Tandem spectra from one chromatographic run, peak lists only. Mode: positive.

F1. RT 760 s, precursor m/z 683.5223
minor (<5%) at m/z 617.5121.
intermediate (5-25%) at m/z 383.3164 405.2987 549.4892 573.4780 574.4965 595.4641.
dominant (>25%) at m/z 683.5237.

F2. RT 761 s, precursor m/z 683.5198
minor (<5%) at m/z 406.3037 427.2930.
intermediate (5-25%) at m/z 383.3206 405.3008 549.4865 573.4847.
dominant (>25%) at m/z 683.5237.

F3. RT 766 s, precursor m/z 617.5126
intermediate (5-25%) at m/z 355.2880 477.9878 558.0261.
dominant (>25%) at m/z 540.0066 617.5054.

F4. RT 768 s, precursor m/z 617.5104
intermediate (5-25%) at m/z 393.9666 477.9872 509.4577.
dominant (>25%) at m/z 540.0031 617.5128.

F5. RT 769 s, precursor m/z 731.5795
minor (<5%) at m/z 411.3458 433.3308 447.3166 475.3398 615.4879 728.4692.
intermediate (5-25%) at m/z 293.2139 321.2395 729.5606.
dominant (>25%) at m/z 731.5805.

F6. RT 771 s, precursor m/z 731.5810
minor (<5%) at m/z 295.2310 322.2480 323.2641 433.3284 439.3800 447.3048 475.3364 476.3373 533.4219 575.5140 587.4575 615.4891 643.5272.
intermediate (5-25%) at m/z 293.2080 321.2408 411.3478 729.5671.
dominant (>25%) at m/z 731.5815.

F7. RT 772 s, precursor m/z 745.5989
minor (<5%) at m/z 411.3524 489.3529 630.5229.
intermediate (5-25%) at m/z 335.2607 629.5074 677.5287 743.5778.
dominant (>25%) at m/z 745.5948.

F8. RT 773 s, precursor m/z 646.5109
minor (<5%) at m/z 121.1012 369.3044 370.2935 383.3102 389.2651.
intermediate (5-25%) at m/z 341.2705 355.2844 363.2448 377.2677 381.2986 391.2793 395.3172 403.2860 423.3405 536.4749 557.4559 558.4493 644.5308.
dominant (>25%) at m/z 535.4760 643.5271 646.5121.

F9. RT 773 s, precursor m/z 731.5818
minor (<5%) at m/z 293.2084 322.2482 323.2582 412.3531 439.3706 447.3085 477.3494 505.3879 559.4384 561.4457 616.5060 617.5074 625.5192 643.5260 645.5140 646.5200.
intermediate (5-25%) at m/z 321.2403 411.3503 475.3395 615.4962 729.5636.
dominant (>25%) at m/z 731.5801.

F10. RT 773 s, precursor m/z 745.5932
minor (<5%) at m/z 411.3500 489.3566 490.3540 675.4538 742.5112 742.5829.
intermediate (5-25%) at m/z 335.2570 629.5137 677.5320 678.5447 679.6053.
dominant (>25%) at m/z 743.5805 745.5960.

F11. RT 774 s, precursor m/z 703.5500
minor (<5%) at m/z 475.3431 545.4489 578.5182 599.4938 619.4806 634.5035.
intermediate (5-25%) at m/z 181.0835 447.3122 523.4649 577.5122 600.5016 632.5261.
dominant (>25%) at m/z 703.5479.

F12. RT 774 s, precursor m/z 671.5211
minor (<5%) at m/z 583.4708.
intermediate (5-25%) at m/z 369.3032 391.2895 561.4865 605.5172 669.4323.
dominant (>25%) at m/z 671.5211.

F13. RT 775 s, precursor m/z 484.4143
minor (<5%) at m/z 219.1253.
intermediate (5-25%) at m/z 218.1178.
dominant (>25%) at m/z 484.4151.

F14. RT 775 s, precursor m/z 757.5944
minor (<5%) at m/z 437.3615 459.3416 505.3479 585.4435 599.5054 621.4889 641.5106 671.5298 691.5494 755.4684.
intermediate (5-25%) at m/z 164.0088 319.2255 321.2394 475.3403 619.4957 755.5782.
dominant (>25%) at m/z 757.5961.

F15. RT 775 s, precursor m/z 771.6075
intermediate (5-25%) at m/z 335.2609 437.3688 489.3521 490.3586 599.5031 619.4874 655.5315 703.5418 704.5481.
dominant (>25%) at m/z 769.5918 771.6085.

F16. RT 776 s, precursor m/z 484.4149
minor (<5%) at m/z 176.0730 219.1229.
intermediate (5-25%) at m/z 218.1181.
dominant (>25%) at m/z 484.4162.

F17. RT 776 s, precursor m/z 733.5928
minor (<5%) at m/z 237.1451 293.2089 295.2236 322.2403 323.2545 411.3467 437.3646 439.3821 447.3120 461.3651 475.3415 477.3556 505.3895 561.4487 615.4929 616.4986 617.5142 671.5236.
intermediate (5-25%) at m/z 321.2418 730.5739.
dominant (>25%) at m/z 731.5795 733.5944.

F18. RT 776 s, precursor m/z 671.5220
minor (<5%) at m/z 311.2943 391.2811 429.2999 583.4689 668.4197.
intermediate (5-25%) at m/z 369.3022 561.4869 605.5125 669.4334.
dominant (>25%) at m/z 671.5244.

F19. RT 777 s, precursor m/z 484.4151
minor (<5%) at m/z 220.1280.
intermediate (5-25%) at m/z 218.1168 219.1230.
dominant (>25%) at m/z 484.4155.

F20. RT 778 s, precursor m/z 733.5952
minor (<5%) at m/z 295.2209 322.2453 323.2565 383.3181 412.3535 433.3322 439.3772 447.3064 475.3388 476.3411 477.3518 505.3841 533.4188 589.4702 615.4975 617.5056 731.4479.
intermediate (5-25%) at m/z 321.2417 411.3483 730.5702.
dominant (>25%) at m/z 731.5785 733.5939.

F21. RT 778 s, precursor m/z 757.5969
minor (<5%) at m/z 293.2029 459.3492 475.3327 529.3869 599.5108 620.4946 672.5296 697.5369 719.4666.
intermediate (5-25%) at m/z 164.0103 319.2223 321.2375 437.3672 477.3540 621.4835 671.5195 691.5482 755.4468 755.5809.
dominant (>25%) at m/z 757.5945.

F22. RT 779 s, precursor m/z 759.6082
minor (<5%) at m/z 120.9623 295.2274 437.3579 439.3720 477.3542 641.5087 642.5188 671.5331 697.5369 756.5135 757.4836.
intermediate (5-25%) at m/z 164.0082 319.2268 321.2412 475.3409 599.5027 621.4869 691.5509 719.4654 756.5910.
dominant (>25%) at m/z 757.5941 759.6097.

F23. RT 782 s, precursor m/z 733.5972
minor (<5%) at m/z 265.1767 265.2539 295.2256 323.2534 411.3499 412.3466 433.3305 439.3823 447.3048 449.3311 477.3587 573.4892 589.4866 595.4831 595.5370 617.5187 671.5195 730.5673 731.4816.
intermediate (5-25%) at m/z 321.2410.
dominant (>25%) at m/z 731.5804 733.5961.

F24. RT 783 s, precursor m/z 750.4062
minor (<5%) at m/z 693.3448 710.3047 713.3834.
intermediate (5-25%) at m/z 712.3835.
dominant (>25%) at m/z 709.3817 710.3837 711.3821.

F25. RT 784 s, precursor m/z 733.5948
minor (<5%) at m/z 164.0071 239.2375 321.2341 323.2581 412.3478 433.3298 437.3627 447.3164 477.3580 478.3598 573.4911 595.4720 596.4656 643.5297 647.5057 671.5239 693.4517 730.5696.
intermediate (5-25%) at m/z 411.3445 617.5098.
dominant (>25%) at m/z 731.5786 733.5961.

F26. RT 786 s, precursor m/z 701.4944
minor (<5%) at m/z 90.9787 155.1414 405.3046 433.3289 489.3889 631.5289 632.5245 633.4181 698.4724.
intermediate (5-25%) at m/z 383.3137 411.3474 439.3796 461.3616 635.5181 698.5410.
dominant (>25%) at m/z 633.5070 634.5107.

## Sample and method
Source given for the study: food metagenome
MS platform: maXis
Preparation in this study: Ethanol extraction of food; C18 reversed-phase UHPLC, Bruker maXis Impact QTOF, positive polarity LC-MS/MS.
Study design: Untargeted LC-MS/MS metabolomics of commercial candy and confectionery products from the Global FoodOmics project. Each food item is extracted with ethanol and compared across product types; blanks and a standard mix are included.
Sample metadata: method: C18 RP-UHPLC, positive mode, maXis Impact; extract: ethanol; material: TWIX_Chocolate_Fudge_Cookie_Bars
Data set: GFOP - Food - Plate23 candy complex
